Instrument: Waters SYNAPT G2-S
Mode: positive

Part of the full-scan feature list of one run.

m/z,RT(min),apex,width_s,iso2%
528.884,21.44,3.6e2,3,-
453.423,21.44,5.6e2,5,-
551.891,21.44,3.7e2,3,-
410.795,21.44,4.1e2,4,-
588.380,21.45,6.9e2,1,-
327.337,21.45,4.8e2,8,-
564.341,21.45,3.8e2,2,-
657.218,21.45,6.0e2,5,-
221.031,21.45,4.4e2,2,-
297.050,21.45,3.5e2,4,-
395.104,21.45,5.5e2,5,-
424.391,21.45,4.1e2,2,-
487.828,21.45,3.9e2,2,-
510.334,21.45,3.9e2,14,-
496.350,21.45,3.5e2,2,-
564.333,21.46,5.3e2,1,-
374.257,21.46,5.1e2,2,-
452.822,21.46,4.5e2,6,-
551.394,21.46,3.7e2,2,-
559.384,21.47,4.8e2,3,-
563.348,21.47,4.4e2,6,-
544.379,21.47,4.6e2,2,-
270.316,21.47,3.6e2,6,-
353.055,21.49,5.1e2,5,-
606.473,21.49,3.9e2,4,-
427.073,21.49,3.5e2,8,-
537.381,21.49,3.5e2,11,-
453.427,21.49,4.2e2,3,-
645.534,21.49,3.4e2,7,-
240.235,21.50,5.8e2,3,-
474.327,21.50,5.2e2,3,-
472.283,21.50,4.6e2,2,-
434.098,21.50,4.2e2,2,-
418.237,21.50,3.6e2,8,-
551.886,21.50,3.5e2,10,-
381.803,21.52,6.5e2,2,-
500.279,21.52,4.0e2,7,-
507.341,21.52,3.6e2,4,-
532.301,21.52,3.5e2,2,-
157.975,21.52,3.5e2,10,-
